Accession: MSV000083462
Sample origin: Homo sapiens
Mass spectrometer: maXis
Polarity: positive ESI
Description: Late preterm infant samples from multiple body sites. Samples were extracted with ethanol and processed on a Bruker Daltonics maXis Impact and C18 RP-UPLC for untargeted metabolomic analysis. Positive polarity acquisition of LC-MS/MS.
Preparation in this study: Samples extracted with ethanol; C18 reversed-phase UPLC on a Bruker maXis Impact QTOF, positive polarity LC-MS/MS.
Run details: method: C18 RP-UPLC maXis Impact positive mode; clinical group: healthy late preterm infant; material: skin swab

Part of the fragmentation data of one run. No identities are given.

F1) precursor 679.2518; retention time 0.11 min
366.138|23%; 365.136|100%; 339.117|2%; 338.108|8%; 337.105|49%

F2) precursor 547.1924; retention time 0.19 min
338.109|19%; 337.104|100%; 233.078|16%

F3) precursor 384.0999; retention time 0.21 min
250.940|14%; 234.961|23%; 225.060|18%; 218.982|15%; 216.950|12%; 203.053|24%; 199.041|21%; 150.063|15%; 149.060|100%; 105.032|25%

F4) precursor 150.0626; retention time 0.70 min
107.071|4%; 106.037|6%; 105.035|100%; 95.049|40%; 77.040|14%

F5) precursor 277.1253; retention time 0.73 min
277.125|35%; 260.121|11%; 259.114|100%; 215.029|3%; 209.075|2%; 137.056|2%

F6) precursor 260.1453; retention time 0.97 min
235.085|12%; 217.074|43%; 199.063|18%; 180.090|65%; 171.085|100%; 162.080|10%; 151.069|8%; 144.062|16%; 127.051|14%; 118.046|17%

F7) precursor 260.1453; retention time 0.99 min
235.086|9%; 217.074|52%; 199.063|21%; 180.090|65%; 171.085|100%; 162.080|10%; 151.070|9%; 144.061|19%; 127.051|16%; 118.046|23%

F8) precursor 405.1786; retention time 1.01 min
263.079|40%; 246.074|5%; 245.070|65%; 235.085|36%; 227.060|5%; 218.079|5%; 217.074|100%; 199.064|32%; 181.054|8%; 159.035|5%

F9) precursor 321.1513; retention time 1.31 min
321.151|41%; 305.146|4%; 304.142|10%; 303.141|100%

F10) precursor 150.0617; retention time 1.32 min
123.084|5%; 106.036|16%; 105.035|100%; 95.048|27%; 77.038|16%

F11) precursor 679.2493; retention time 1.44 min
367.145|3%; 366.137|19%; 365.135|100%; 338.107|14%; 337.104|47%

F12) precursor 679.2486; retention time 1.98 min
367.142|3%; 366.138|23%; 365.135|100%; 339.109|2%; 338.105|9%; 337.103|48%

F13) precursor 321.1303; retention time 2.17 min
319.135|100%; 303.134|4%; 262.136|4%; 261.131|30%

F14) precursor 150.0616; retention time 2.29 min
106.038|5%; 105.035|100%; 95.049|31%; 77.039|18%

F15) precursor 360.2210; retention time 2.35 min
347.170|5%; 243.054|4%; 182.052|12%; 181.048|100%; 164.075|4%; 163.073|40%; 153.053|6%; 140.044|4%; 105.033|28%; 87.044|14%

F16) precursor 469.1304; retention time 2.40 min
469.128|100%; 407.126|16%; 329.086|9%; 325.089|10%; 283.149|39%; 281.133|14%; 267.120|7%; 261.111|11%; 251.124|19%; 209.076|15%

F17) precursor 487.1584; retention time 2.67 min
303.065|5%; 302.074|17%; 301.072|100%; 299.142|3%; 281.135|4%; 267.117|3%; 241.136|4%; 226.024|4%; 210.082|5%; 209.076|40%

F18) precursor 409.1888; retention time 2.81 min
407.187|100%; 407.114|2%; 392.200|3%; 391.191|19%; 363.158|6%; 319.137|4%; 305.160|2%; 275.105|3%; 231.079|2%; 124.036|3%

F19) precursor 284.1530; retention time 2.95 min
284.154|37%; 282.131|14%; 266.142|10%; 265.140|100%; 165.091|11%; 149.059|11%; 121.064|19%; 111.043|10%; 109.064|11%; 93.068|12%

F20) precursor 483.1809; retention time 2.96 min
483.181|100%; 481.224|23%; 309.129|14%; 308.118|9%; 307.112|37%; 283.149|12%; 281.132|15%; 267.154|10%; 239.123|15%; 137.058|9%

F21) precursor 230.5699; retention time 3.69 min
216.024|10%; 215.021|92%; 197.011|58%; 179.000|32%; 160.990|14%; 150.062|9%; 149.058|55%; 106.036|11%; 105.033|100%; 95.048|9%

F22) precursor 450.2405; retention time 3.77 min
450.240|100%; 448.236|7%; 447.732|12%; 447.229|20%; 233.075|7%; 230.067|5%; 177.111|5%; 149.058|8%; 133.083|8%; 105.031|4%

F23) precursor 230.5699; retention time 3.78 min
215.021|77%; 197.011|57%; 179.000|29%; 160.990|13%; 150.063|9%; 149.059|58%; 145.017|5%; 106.036|12%; 105.033|100%; 95.048|11%

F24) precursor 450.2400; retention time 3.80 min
450.241|100%; 448.234|9%; 447.731|18%; 447.232|34%; 233.076|13%; 230.068|6%; 177.111|9%; 149.059|15%; 133.085|19%; 89.059|16%

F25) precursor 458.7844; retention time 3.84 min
457.236|7%; 251.157|9%; 249.144|27%; 234.080|7%; 233.076|100%; 177.110|9%; 149.060|11%; 133.084|29%; 124.076|8%; 89.060|15%

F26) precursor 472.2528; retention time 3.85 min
472.251|100%; 470.243|9%; 469.744|10%; 469.244|27%; 265.137|14%; 263.122|9%; 261.107|11%; 233.076|18%; 133.084|24%; 89.059|14%

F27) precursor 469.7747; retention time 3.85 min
468.263|43%; 467.257|92%; 449.244|18%; 233.074|23%; 177.112|45%; 146.092|21%; 144.075|23%; 133.084|100%; 102.067|24%; 89.059|88%

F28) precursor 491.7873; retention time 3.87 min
489.261|36%; 303.140|37%; 301.092|31%; 281.166|22%; 281.133|21%; 233.075|27%; 177.110|35%; 144.075|33%; 133.085|100%; 89.059|49%

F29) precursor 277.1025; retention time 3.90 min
277.103|100%; 237.088|7%; 232.166|8%; 211.071|12%; 169.099|5%; 162.091|5%; 149.093|7%; 145.100|7%; 133.100|7%; 109.103|5%

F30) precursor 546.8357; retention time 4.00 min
545.277|9%; 338.104|17%; 337.102|100%; 335.180|7%; 233.076|16%; 181.050|6%; 177.113|13%; 155.101|5%; 133.085|26%; 89.059|17%

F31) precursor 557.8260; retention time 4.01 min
335.182|13%; 277.092|14%; 177.111|47%; 166.090|14%; 155.100|16%; 144.075|25%; 133.084|100%; 124.078|16%; 102.066|12%; 89.059|40%

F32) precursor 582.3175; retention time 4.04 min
582.316|100%; 580.313|4%; 579.815|5%; 579.310|9%; 337.099|4%; 267.153|5%; 177.109|8%; 144.077|4%; 133.084|12%; 89.059|5%

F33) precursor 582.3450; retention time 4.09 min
579.327|44%; 579.277|35%; 337.096|39%; 267.155|80%; 209.081|22%; 177.109|34%; 146.091|29%; 133.085|100%; 124.080|33%; 89.059|43%

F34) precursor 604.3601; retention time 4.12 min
601.325|14%; 365.136|14%; 337.106|14%; 323.183|14%; 177.111|19%; 144.078|17%; 133.085|100%; 124.080|25%; 102.067|28%; 89.057|25%

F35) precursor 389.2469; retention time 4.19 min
389.248|100%; 373.190|3%; 337.103|3%; 333.164|4%; 277.083|3%; 235.091|6%; 227.126|5%; 217.078|7%; 189.107|3%; 125.095|3%

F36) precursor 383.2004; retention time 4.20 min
383.200|29%; 381.220|29%; 381.189|20%; 265.094|46%; 247.083|100%; 229.075|31%; 221.104|30%; 203.094|22%; 185.083|15%; 135.078|11%

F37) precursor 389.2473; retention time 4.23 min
389.247|100%; 387.232|11%; 373.196|3%; 333.162|4%; 305.079|5%; 235.090|5%; 227.125|5%; 217.080|6%; 167.070|4%; 107.085|3%

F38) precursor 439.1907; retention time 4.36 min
439.192|75%; 437.283|100%; 437.247|69%; 436.235|29%; 419.272|8%; 419.240|8%; 233.076|23%; 209.077|7%; 153.090|6%; 125.095|7%

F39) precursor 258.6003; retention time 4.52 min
233.031|5%; 216.024|5%; 215.020|72%; 197.010|41%; 179.000|25%; 164.077|6%; 163.074|34%; 160.990|11%; 106.036|8%; 105.032|100%

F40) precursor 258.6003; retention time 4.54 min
216.023|6%; 215.020|58%; 197.010|43%; 179.000|23%; 164.077|6%; 163.074|40%; 160.990|9%; 106.036|11%; 105.032|100%; 95.048|5%

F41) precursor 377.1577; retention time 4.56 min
313.092|18%; 295.081|18%; 259.101|6%; 258.099|100%; 215.020|34%; 209.065|7%; 197.011|22%; 179.000|11%; 160.989|4%; 105.032|24%

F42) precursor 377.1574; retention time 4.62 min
313.092|27%; 295.082|41%; 258.098|100%; 215.020|59%; 209.066|13%; 206.086|11%; 197.081|22%; 197.010|35%; 179.000|16%; 105.032|20%

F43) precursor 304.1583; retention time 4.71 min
287.112|54%; 269.103|48%; 251.095|20%; 247.082|35%; 231.088|29%; 216.025|14%; 215.021|100%; 197.010|66%; 179.000|35%; 105.032|42%

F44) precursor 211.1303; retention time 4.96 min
152.061|3%; 151.113|7%; 149.058|67%; 119.088|4%; 106.036|6%; 105.068|5%; 105.032|100%; 95.047|11%; 91.054|4%; 77.037|6%

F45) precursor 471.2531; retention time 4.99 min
471.249|11%; 469.277|8%; 263.078|8%; 262.110|14%; 261.106|100%; 259.094|7%; 233.075|24%; 227.125|15%; 163.111|10%; 125.095|14%

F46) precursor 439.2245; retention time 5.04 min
439.226|100%; 437.272|29%; 437.215|23%; 436.270|67%; 249.147|11%; 233.076|16%; 227.131|10%; 193.085|8%; 149.057|12%; 121.064|9%

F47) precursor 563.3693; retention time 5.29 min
563.369|100%; 561.335|9%; 415.227|3%; 397.219|3%; 373.181|2%; 323.180|3%; 261.108|3%; 227.125|8%; 213.110|3%; 125.094|3%

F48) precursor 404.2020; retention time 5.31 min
147.062|7%; 129.053|15%; 122.066|16%; 121.063|95%; 119.047|6%; 111.042|7%; 106.071|11%; 105.068|100%; 93.069|21%; 91.053|5%

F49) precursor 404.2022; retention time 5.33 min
147.063|10%; 129.053|13%; 122.065|8%; 121.063|85%; 111.042|8%; 106.071|9%; 105.069|100%; 105.043|8%; 103.052|6%; 93.069|13%

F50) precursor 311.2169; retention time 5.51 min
203.107|9%; 149.057|100%; 133.101|13%; 121.100|20%; 109.100|13%; 107.082|16%; 105.069|11%; 105.033|33%; 93.070|10%; 81.068|14%

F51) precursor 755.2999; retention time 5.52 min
755.300|100%; 697.287|4%; 696.282|14%; 695.278|41%; 636.263|7%; 635.259|20%; 575.241|10%; 515.218|7%; 313.176|7%; 253.155|10%

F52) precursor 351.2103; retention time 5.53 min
351.208|100%; 349.225|6%; 349.194|10%; 291.190|16%; 151.111|5%; 149.094|5%; 145.100|6%; 133.101|5%; 107.082|7%; 105.033|8%

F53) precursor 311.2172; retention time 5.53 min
203.104|14%; 151.111|14%; 149.057|100%; 137.096|19%; 125.094|12%; 121.099|14%; 119.083|13%; 109.100|15%; 105.033|45%; 95.085|24%

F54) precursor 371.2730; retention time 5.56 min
371.272|100%; 369.258|11%; 369.171|4%; 315.161|3%; 149.058|4%; 147.045|17%; 125.095|3%; 109.099|6%; 93.068|5%; 83.084|3%

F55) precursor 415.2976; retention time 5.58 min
415.297|100%; 413.284|13%; 413.182|2%; 353.193|2%; 335.184|2%; 233.073|3%; 145.101|2%; 139.075|2%; 125.094|2%; 97.101|2%

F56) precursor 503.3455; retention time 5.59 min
503.348|100%; 501.329|11%; 501.281|6%; 267.154|2%; 265.133|1%; 262.110|2%; 261.105|7%; 233.076|2%; 149.059|2%; 123.116|1%

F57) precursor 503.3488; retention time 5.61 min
503.349|100%; 501.332|11%; 501.271|6%; 317.166|2%; 267.156|2%; 265.144|2%; 262.108|3%; 261.108|10%; 233.072|2%; 125.094|2%

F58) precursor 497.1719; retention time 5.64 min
497.172|100%; 495.287|2%; 463.353|2%; 382.094|4%; 381.090|16%; 261.105|11%; 234.078|3%; 233.076|15%; 177.108|1%; 133.083|2%

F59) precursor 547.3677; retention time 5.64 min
547.373|100%; 545.354|15%; 387.234|6%; 337.102|17%; 261.106|4%; 233.076|4%; 227.126|6%; 189.109|6%; 171.100|4%; 125.094|6%

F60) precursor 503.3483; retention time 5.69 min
503.349|100%; 501.331|18%; 501.239|2%; 399.154|2%; 317.173|2%; 277.177|2%; 265.137|2%; 262.119|3%; 261.105|4%; 233.071|2%

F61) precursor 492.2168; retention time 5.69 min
490.272|15%; 489.332|12%; 489.279|17%; 381.090|48%; 277.064|38%; 233.077|44%; 163.074|68%; 149.059|100%; 149.022|24%; 105.031|23%

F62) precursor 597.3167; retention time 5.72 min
597.318|100%; 595.336|13%; 437.209|7%; 410.219|4%; 409.214|19%; 387.232|3%; 227.126|6%; 211.092|5%; 189.110|4%; 125.095|3%

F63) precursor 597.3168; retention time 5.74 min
597.317|100%; 595.335|22%; 438.214|4%; 437.211|12%; 410.215|6%; 409.214|19%; 227.127|9%; 211.091|6%; 171.099|4%; 125.097|5%

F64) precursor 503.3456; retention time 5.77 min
503.348|100%; 501.333|36%; 501.277|8%; 317.168|13%; 303.152|3%; 267.150|2%; 262.108|2%; 261.109|8%; 259.126|3%; 149.057|5%

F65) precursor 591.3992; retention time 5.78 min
591.400|100%; 589.383|30%; 387.232|8%; 351.207|6%; 337.101|6%; 245.135|7%; 227.125|14%; 189.110|6%; 171.097|4%; 125.096|8%

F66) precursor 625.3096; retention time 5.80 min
625.312|53%; 623.023|23%; 622.021|100%; 558.011|3%; 540.000|10%; 477.983|4%; 475.988|3%; 438.210|3%; 437.210|13%; 211.092|3%

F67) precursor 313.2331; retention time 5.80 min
295.225|15%; 277.212|12%; 165.125|8%; 151.109|8%; 149.058|100%; 133.099|9%; 109.100|9%; 107.084|7%; 105.032|31%; 95.084|9%

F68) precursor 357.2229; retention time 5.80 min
355.282|9%; 277.213|8%; 180.074|7%; 179.067|65%; 163.073|74%; 125.095|16%; 121.027|100%; 105.033|70%; 95.086|11%; 95.047|7%

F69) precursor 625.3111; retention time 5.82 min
625.311|46%; 623.023|26%; 622.021|100%; 558.008|3%; 540.000|11%; 477.984|4%; 475.987|3%; 438.213|3%; 437.208|13%; 211.091|3%

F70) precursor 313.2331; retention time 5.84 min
295.225|7%; 277.213|7%; 165.125|8%; 149.057|100%; 133.099|6%; 119.083|6%; 109.099|11%; 107.082|5%; 105.032|34%; 95.084|7%

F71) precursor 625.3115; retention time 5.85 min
625.312|24%; 623.023|26%; 622.021|100%; 558.006|3%; 539.999|11%; 477.984|4%; 475.987|2%; 455.980|2%; 437.209|7%; 393.962|2%

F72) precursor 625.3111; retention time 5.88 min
625.312|21%; 623.024|26%; 622.020|100%; 558.011|4%; 540.000|10%; 477.983|5%; 455.980|2%; 437.209|6%; 393.966|2%; 295.223|3%

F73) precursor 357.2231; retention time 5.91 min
355.277|8%; 355.227|11%; 215.020|8%; 179.067|51%; 163.074|100%; 151.109|13%; 121.027|96%; 111.079|8%; 107.081|8%; 105.032|57%

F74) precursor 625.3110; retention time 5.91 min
625.310|7%; 623.024|27%; 622.020|100%; 558.009|4%; 539.998|12%; 477.983|5%; 475.989|2%; 455.982|2%; 437.208|2%; 393.965|3%

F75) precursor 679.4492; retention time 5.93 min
679.452|100%; 677.435|10%; 367.205|23%; 367.156|4%; 366.134|5%; 365.224|4%; 365.188|5%; 365.133|26%; 337.100|11%; 335.216|10%

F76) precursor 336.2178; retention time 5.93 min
336.218|100%; 334.205|31%; 294.240|63%; 215.018|37%; 151.065|24%; 147.116|27%

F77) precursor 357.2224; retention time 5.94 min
355.280|21%; 355.165|11%; 197.011|10%; 191.068|13%; 179.068|85%; 163.073|62%; 149.055|38%; 121.027|89%; 109.099|10%; 105.032|100%

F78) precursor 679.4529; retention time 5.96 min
679.452|100%; 677.434|14%; 367.205|11%; 367.151|8%; 366.136|15%; 365.224|11%; 365.191|9%; 365.133|48%; 338.104|13%; 337.101|46%

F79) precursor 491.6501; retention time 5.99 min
476.104|7%; 475.101|27%; 389.086|8%; 371.076|11%; 335.095|13%; 334.093|100%; 285.062|8%; 215.021|10%; 149.058|51%; 105.032|29%

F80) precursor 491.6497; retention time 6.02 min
476.104|7%; 475.102|27%; 389.086|9%; 371.076|11%; 335.095|12%; 334.092|100%; 285.061|8%; 215.021|10%; 149.058|50%; 105.032|29%

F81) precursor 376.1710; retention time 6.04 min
150.061|12%; 149.058|100%; 105.032|20%

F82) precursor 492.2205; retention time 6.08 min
476.104|7%; 475.101|26%; 389.086|8%; 371.076|11%; 335.094|9%; 334.092|100%; 285.060|7%; 215.020|8%; 149.058|50%; 105.032|26%

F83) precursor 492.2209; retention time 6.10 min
476.104|7%; 475.101|27%; 389.085|8%; 371.076|11%; 335.095|10%; 334.092|100%; 285.061|8%; 215.020|9%; 149.058|51%; 105.032|29%

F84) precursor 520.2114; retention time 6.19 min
517.317|5%; 373.221|2%; 337.122|5%; 193.083|6%; 184.072|4%; 150.061|12%; 149.058|100%; 105.032|10%; 99.043|3%

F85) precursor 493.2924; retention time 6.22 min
491.292|28%; 475.100|22%; 389.087|13%; 373.221|41%; 355.213|27%; 334.094|100%; 285.058|16%; 267.048|13%; 149.057|68%; 105.032|34%

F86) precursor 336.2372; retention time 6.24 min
285.060|37%; 247.087|21%; 229.072|18%; 215.019|77%; 197.011|69%; 178.998|19%; 150.060|19%; 149.058|79%; 107.085|14%; 105.031|100%

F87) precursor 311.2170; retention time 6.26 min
293.209|13%; 247.202|2%; 215.022|3%; 149.058|100%; 140.992|3%; 121.099|2%; 109.099|2%; 107.085|3%; 105.032|38%; 81.069|3%

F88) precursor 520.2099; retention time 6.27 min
517.359|6%; 517.314|13%; 337.122|5%; 305.100|5%; 261.105|8%; 193.083|5%; 163.072|8%; 150.061|12%; 149.058|100%; 105.033|8%

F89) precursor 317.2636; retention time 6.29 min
150.062|11%; 149.058|100%; 109.100|3%; 106.036|2%; 105.032|36%; 95.084|2%

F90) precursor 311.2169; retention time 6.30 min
295.222|3%; 294.212|3%; 293.206|13%; 275.197|3%; 149.093|3%; 149.058|100%; 131.084|4%; 109.100|4%; 105.068|5%; 105.032|34%

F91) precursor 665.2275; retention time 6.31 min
663.329|3%; 373.220|6%; 371.203|4%; 369.188|3%; 353.123|4%; 352.119|23%; 351.116|100%; 338.104|11%; 337.230|4%; 337.100|68%

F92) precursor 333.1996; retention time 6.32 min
333.202|5%; 215.022|4%; 178.998|2%; 150.061|11%; 149.057|100%; 105.032|27%

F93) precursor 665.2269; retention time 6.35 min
663.418|3%; 371.207|4%; 353.122|3%; 352.119|22%; 351.116|100%; 338.103|15%; 337.229|4%; 337.100|72%; 335.217|2%

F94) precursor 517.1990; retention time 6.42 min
351.141|2%; 193.083|6%; 150.061|11%; 149.058|100%; 113.058|3%; 105.032|10%

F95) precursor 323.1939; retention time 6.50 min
213.048|3%; 211.072|4%; 156.987|41%; 155.008|14%; 138.977|27%; 136.998|100%; 110.982|7%; 109.003|14%; 98.983|16%

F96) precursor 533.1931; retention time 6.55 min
521.140|12%; 504.135|32%; 503.131|100%; 399.109|9%; 363.126|16%; 362.122|100%; 215.021|11%; 163.073|62%; 149.057|17%; 105.032|71%

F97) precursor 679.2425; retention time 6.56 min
366.135|17%; 365.131|70%; 339.107|3%; 338.104|21%; 337.231|4%; 337.100|100%; 335.213|6%

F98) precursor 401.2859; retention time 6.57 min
401.283|100%; 399.296|5%; 383.284|4%; 296.288|3%; 175.112|3%; 163.072|12%; 157.103|2%; 147.114|3%; 135.113|3%; 105.032|7%

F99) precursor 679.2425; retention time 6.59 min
366.134|15%; 365.131|67%; 339.107|2%; 338.104|19%; 337.231|2%; 337.100|100%; 335.215|4%

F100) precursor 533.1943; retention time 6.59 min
531.349|25%; 521.144|14%; 504.134|28%; 503.132|100%; 363.126|13%; 362.122|73%; 215.020|14%; 163.073|71%; 149.057|13%; 105.032|76%
